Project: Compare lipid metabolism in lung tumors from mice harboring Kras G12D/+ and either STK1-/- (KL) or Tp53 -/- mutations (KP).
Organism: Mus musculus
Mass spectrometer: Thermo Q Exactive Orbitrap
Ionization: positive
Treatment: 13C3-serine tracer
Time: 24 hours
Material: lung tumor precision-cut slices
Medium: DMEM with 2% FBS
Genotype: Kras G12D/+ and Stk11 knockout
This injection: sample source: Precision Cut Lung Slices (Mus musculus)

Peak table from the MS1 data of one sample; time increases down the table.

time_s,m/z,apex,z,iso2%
644,1759.083,1.0e6,1,60
644,737.509,6.8e6,1,-
644,755.521,5.7e6,1,-
644,1718.057,4.2e6,1,57
644,1742.057,3.8e6,1,59
644,773.531,3.8e6,1,-
644,790.559,3.2e6,1,-
644,857.514,1.7e6,1,-
644,569.218,1.2e6,-,-
644,732.516,1.1e6,-,-
644,758.568,1.1e6,1,-
644,788.675,7.3e5,1,-
645,734.495,4.6e6,-,-
645,944.768,4.1e6,-,-
645,688.490,3.3e6,1,-
645,1694.057,2.9e6,1,50
645,879.567,2.5e6,1,-
645,664.601,2.5e6,-,-
645,881.514,2.4e6,1,-
645,634.480,1.9e6,1,-
645,818.532,1.7e6,1,-
645,888.574,1.5e6,1,-
645,583.507,1.5e6,1,-
645,949.804,1.4e6,-,-
645,951.814,1.4e6,1,-
645,1670.055,1.1e6,1,78
645,1711.083,7.1e5,1,-
645,1517.010,3.2e6,-,-
645,1469.012,2.9e6,1,-
645,862.540,2.0e6,-,-
645,1184.769,1.5e6,1,36
645,853.537,1.5e6,1,-
645,802.595,1.0e6,1,-
645,767.594,9.0e5,-,-
645,933.798,7.3e5,-,-
646,794.532,2.2e6,-,-
646,1678.041,1.1e6,1,-
646,776.568,1.0e6,-,-
646,666.529,9.8e5,-,-
646,1654.041,2.2e6,1,-
646,726.526,1.9e6,1,-
646,640.513,9.5e5,1,-
646,892.568,7.2e5,-,-
647,808.511,5.7e6,1,34
647,1607.045,4.4e6,-,-
647,1630.041,3.3e6,1,-
647,1468.010,2.7e6,-,-
647,817.497,2.7e6,1,-
647,728.511,2.1e6,-,-
647,770.531,2.1e6,-,-
647,824.542,8.2e5,1,-
647,647.421,2.9e6,1,-
647,709.500,1.7e6,1,-
647,777.505,1.6e6,-,-
647,665.431,1.1e6,1,-
647,1647.066,8.6e5,1,-
648,512.466,5.4e6,1,-
648,1590.024,3.0e6,1,56
648,1582.038,2.3e6,1,79
648,1623.066,1.3e6,1,71
648,868.568,9.5e5,1,-
648,1555.020,7.6e5,-,-
648,926.574,5.6e6,1,-
648,1559.052,5.4e6,1,44
648,1566.025,4.5e6,1,64
648,1608.053,4.0e6,-,-
648,1558.029,1.4e6,-,-
648,1564.008,1.3e6,1,-
648,687.542,1.2e6,-,-
648,1534.033,1.1e6,-,-
648,1680.054,8.9e5,1,50
648,1456.011,8.9e5,1,62
648,740.520,7.9e5,-,-
648,844.568,7.0e5,-,-
649,909.547,3.9e6,1,15
649,1473.014,1.6e6,1,-
649,828.563,1.1e6,-,-
649,778.558,7.7e5,-,-
649,1486.037,7.3e5,-,-
649,1511.052,8.1e6,1,44
649,1449.015,2.9e6,1,37
649,1531.020,9.6e5,-,-
650,1535.053,4.0e6,1,57
650,1649.081,1.1e6,1,-
650,809.542,1.1e6,-,-
650,1516.007,2.8e6,-,-
650,1609.059,2.3e6,1,22
650,791.551,2.2e6,-,-
650,729.505,1.7e6,-,-
650,801.583,1.3e6,-,-
650,687.495,1.2e6,-,-
650,762.517,1.2e6,-,-
650,785.473,9.2e5,1,-
650,705.515,8.5e5,-,-
651,1632.055,5.3e6,1,42
651,1656.055,2.2e6,1,-
651,1532.024,1.2e6,1,-
651,1541.010,1.1e6,-,-
651,1674.082,8.7e5,1,-
652,798.563,7.5e6,1,-
652,769.498,6.7e6,1,-
652,704.512,4.7e6,-,-
652,538.482,2.8e6,1,-
652,785.542,1.9e6,1,-
652,719.559,1.4e6,-,-
652,1354.974,1.0e6,1,-
652,1540.006,9.5e5,-,-
652,907.530,9.5e5,1,-
653,510.487,4.2e6,1,-
653,760.511,4.1e6,1,-
653,712.644,2.9e6,1,16
653,793.498,2.4e6,1,-
653,806.532,1.9e6,1,-
653,826.595,1.8e6,1,-
653,977.826,1.4e6,1,-
653,1243.751,1.4e6,1,-
653,933.858,1.2e6,1,-
653,768.516,1.0e6,-,-
653,738.563,9.9e5,-,-
653,910.578,9.1e5,1,-
653,706.537,8.5e5,-,-
654,874.785,6.6e6,-,-
654,763.521,4.2e6,-,-
654,782.530,3.0e6,-,-
654,862.624,2.6e6,1,-
654,995.788,2.6e6,1,-
654,812.525,2.6e6,-,-
654,974.816,2.4e6,1,30
654,881.777,2.0e6,-,-
654,930.846,1.6e6,-,-
654,761.542,9.5e5,-,-
654,823.748,8.8e5,-,-
654,932.857,7.5e5,-,-
654,690.506,8.3e6,1,9
654,787.521,6.1e6,-,-
654,669.637,5.1e6,-,-
654,794.722,4.1e6,1,16
654,1244.784,3.4e6,1,27
654,876.791,2.0e6,-,-
654,842.589,1.2e6,1,-
655,758.532,1.7e6,1,-
655,848.579,1.5e6,1,-
655,665.605,1.3e6,1,-
655,1319.233,1.1e6,-,-
655,858.753,1.0e6,-,-
655,862.821,8.8e5,-,-
655,610.539,7.8e5,-,-
655,870.753,5.2e6,1,18
655,1209.745,1.9e6,1,26
655,800.521,1.8e6,1,-
655,783.535,1.3e6,-,-
655,864.557,1.2e6,1,-
656,880.774,3.2e6,-,-
656,945.772,3.0e6,1,-
656,1024.677,1.8e6,1,34
656,1249.738,1.7e6,1,42
656,566.417,1.7e6,1,-
656,634.480,6.3e6,1,-
656,752.542,4.7e6,1,26
656,714.505,4.4e6,1,-
656,875.788,4.4e6,-,-
656,821.532,3.8e6,1,-
656,994.785,3.7e6,-,-
656,735.516,3.6e6,1,-
656,612.591,2.9e6,-,-
656,757.574,2.8e6,1,-
656,1569.038,1.1e6,-,-
656,931.851,9.5e5,-,-
656,849.693,8.7e5,-,-
656,827.663,7.6e5,-,-
657,930.790,4.0e6,1,-
657,847.747,2.6e6,1,-
657,834.527,1.7e6,-,-
657,533.355,8.3e5,-,-
657,859.756,8.2e5,-,-
657,887.825,8.0e5,1,-
657,520.508,7.9e5,-,-
657,776.521,3.4e6,1,-
657,1570.055,3.4e6,1,37
657,1522.049,1.5e6,-,-
657,856.774,1.1e6,1,-
657,1320.237,1.0e6,-,-
657,1499.030,8.3e5,1,-
658,713.510,4.7e6,-,-
658,824.579,3.3e6,1,-
658,731.520,3.1e6,1,-
658,1546.054,2.7e6,1,-
658,819.514,2.3e6,1,-
658,1658.071,1.1e6,1,-
658,1587.082,9.9e5,1,-
658,749.531,4.1e6,1,-
658,810.527,3.2e6,-,-
658,928.590,2.3e6,1,18
658,613.595,1.5e6,-,-
659,811.531,4.4e6,-,-
659,828.558,2.6e6,1,18
659,637.518,2.3e6,1,-
659,800.580,2.1e6,-,-
659,705.553,1.6e6,1,-
659,914.574,1.5e6,1,-
659,911.563,1.4e6,1,-
659,1475.031,5.3e6,1,46
659,1642.077,1.8e6,1,50
659,897.547,8.5e5,1,-
659,1666.077,8.2e5,1,49
660,1425.015,3.1e6,1,-
660,764.578,9.7e5,-,-
660,1738.097,8.2e5,1,-
660,719.568,7.4e5,-,-
660,613.518,4.2e6,1,10
660,890.573,2.5e6,1,-
660,1406.021,2.1e6,1,-
660,873.547,1.7e6,1,-
660,891.534,1.4e6,-,-
660,1380.005,8.1e5,1,-
661,1548.058,1.9e6,1,-
661,1524.055,1.5e6,1,-
661,1431.024,1.1e6,-,-
661,1714.098,7.1e5,1,-
661,780.537,8.2e6,1,-
661,700.487,7.1e6,1,-
661,686.510,1.3e6,1,-
661,832.548,8.2e5,-,-
661,849.547,7.6e5,1,-
661,670.007,7.5e5,-,-
662,862.579,3.9e6,1,-
662,1496.040,2.2e6,1,-
662,867.535,1.1e6,1,-
662,866.573,9.5e5,-,-
662,1568.062,3.6e6,1,-
662,1523.052,1.8e6,-,-
662,1352.995,1.1e6,1,-
662,837.641,1.0e6,1,-
663,855.652,7.0e6,1,14
663,561.523,1.6e6,1,-
663,697.477,1.4e6,-,-
663,820.548,5.6e6,1,-
663,1592.062,3.5e6,1,39
663,1463.054,3.2e6,1,-
663,696.474,1.9e6,-,-
663,1468.005,1.4e6,1,-
663,588.533,1.0e6,-,-
663,1534.039,7.7e5,1,-
664,745.498,6.4e6,1,-
664,1470.024,1.8e6,1,-
664,1501.046,1.3e6,-,-
664,664.490,1.2e6,-,-
664,1063.688,7.7e5,-,-
665,1081.698,7.0e6,1,20
665,1560.057,5.4e6,1,48
665,808.547,1.6e6,1,-
665,512.503,1.4e6,-,-
665,825.647,1.3e6,1,-
665,862.623,9.4e5,-,-
665,662.511,7.3e5,-,-
665,1065.703,4.0e6,1,23
665,840.574,3.6e6,1,19
665,739.525,3.1e6,-,-
665,799.567,1.5e6,-,-
665,1577.084,1.3e6,1,52
665,811.521,1.3e6,-,-
665,792.574,1.2e6,-,-
665,732.553,1.2e6,1,-
665,826.558,1.1e6,1,-
665,536.277,7.7e5,-,-
666,805.536,3.5e6,1,-
666,649.401,1.5e6,-,-
666,852.574,1.4e6,1,-
666,761.532,1.4e6,-,-
666,776.550,1.3e6,-,-
666,738.564,1.1e6,1,-
666,857.778,7.0e5,-,-
666,730.527,4.6e6,1,-
666,772.547,4.2e6,1,-
666,802.537,3.8e6,1,16
666,636.459,2.6e6,1,-
666,776.579,2.2e6,1,-
666,1424.068,2.0e6,1,37
666,793.548,2.0e6,1,-
666,802.558,1.8e6,1,34
666,568.303,7.4e5,-,-
667,589.518,4.9e6,1,14
667,778.558,2.7e6,1,-
667,757.536,2.5e6,1,15
667,823.547,2.4e6,1,-
667,709.608,1.8e6,-,-
667,972.791,1.4e6,-,-
667,895.568,1.4e6,1,-
667,670.640,1.4e6,-,-
667,635.538,1.4e6,1,-
667,817.578,1.2e6,-,-
667,789.536,1.2e6,-,-
667,512.276,1.0e6,-,-
667,887.825,9.3e5,-,-
667,800.550,8.6e5,-,-
667,736.584,8.4e5,-,-
667,607.508,8.4e5,-,-
667,936.837,7.8e5,-,-
667,1674.088,7.5e5,-,-
667,1033.733,5.4e6,1,19
667,717.524,3.8e6,1,-
667,790.537,2.8e6,1,-
667,769.548,2.6e6,1,-
667,888.593,1.9e6,1,-
667,736.511,1.8e6,1,29
667,782.541,1.6e6,-,-
667,583.507,1.6e6,-,-
667,1595.081,1.2e6,1,-
667,1032.726,9.8e5,-,-
667,889.570,9.3e5,-,-
667,530.287,8.6e5,-,-
668,786.528,1.7e6,-,-
668,544.303,1.0e6,-,-
668,822.527,7.7e5,-,-
668,1586.072,3.3e6,1,50
668,1383.024,2.1e6,1,-
668,1489.068,1.3e6,1,64
669,771.513,7.4e6,1,-
669,1024.676,5.7e6,1,-
669,1229.771,3.8e6,1,45
669,1621.098,1.6e6,1,-
669,659.511,1.6e6,-,-
669,1470.053,1.3e6,1,-
669,722.511,8.0e5,-,-
669,1006.666,7.6e5,-,-
669,1450.083,2.5e6,1,33
669,838.594,1.3e6,-,-
669,1513.059,8.3e5,-,-
669,1459.138,7.4e5,1,-
670,679.448,2.6e6,1,-
670,1382.020,2.2e6,-,-
670,770.531,1.2e6,1,-
670,1475.034,1.0e6,-,-
670,1405.073,9.3e5,1,-
670,1515.084,6.6e6,1,44
670,1026.683,1.7e6,-,-
670,1430.034,1.2e6,-,-
670,713.509,1.2e6,-,-
670,1528.065,8.9e5,-,-
670,1630.119,8.2e5,-,-
671,1511.053,1.7e6,1,-
671,1514.064,1.0e6,-,-
671,713.688,9.0e5,-,-
671,526.292,7.2e5,-,-
671,708.552,2.3e6,1,-
671,1518.093,8.9e5,-,-
672,726.503,6.5e6,1,-
672,1677.110,1.0e6,1,-
672,897.621,9.9e5,-,-
672,698.556,8.5e5,-,-
672,794.532,8.2e5,-,-
672,1629.114,7.6e5,-,-
672,677.559,4.6e6,1,70
672,1660.089,3.7e6,1,61
672,721.584,2.4e6,1,-
672,1612.088,2.4e6,1,62
673,796.548,2.4e6,1,-
673,1636.089,5.4e6,1,44
673,565.518,3.0e6,1,-
673,814.595,2.1e6,1,-
673,1653.114,1.9e6,1,-
673,931.850,9.7e5,-,-
673,1441.047,7.6e5,-,-
674,1432.037,5.0e6,-,-
674,774.563,3.7e6,1,-
674,1591.079,2.7e6,1,-
674,807.556,1.8e6,-,-
674,764.580,1.3e6,-,-
674,933.545,1.3e6,-,-
674,738.505,1.3e6,1,-
674,587.540,1.3e6,-,-
674,538.519,1.2e6,-,-
674,784.584,1.0e6,-,-
674,1524.071,8.8e5,-,-
674,688.527,8.8e5,-,-
674,1477.047,3.0e6,1,-
674,872.760,9.9e5,-,-
674,1319.234,9.5e5,-,-
674,952.822,7.3e5,-,-
675,662.475,6.0e6,1,-
675,950.816,2.3e6,-,-
675,583.323,1.6e6,-,-
675,783.553,1.1e6,-,-
675,1639.100,1.0e6,-,-
675,887.825,1.0e6,-,-
675,736.584,8.9e5,-,-
675,1686.103,7.3e5,-,-
676,620.565,4.9e6,1,10
676,1479.061,4.5e6,1,-
676,1433.040,3.4e6,-,-
676,806.553,2.8e6,-,-
676,782.568,1.8e6,-,-
676,823.567,1.7e6,-,-
676,1593.086,1.3e6,1,-
676,750.505,1.2e6,-,-
676,654.544,1.2e6,-,-
676,946.777,9.2e5,-,-
676,612.555,8.0e5,-,-
676,1774.121,5.9e6,1,63
676,852.553,3.4e6,1,-
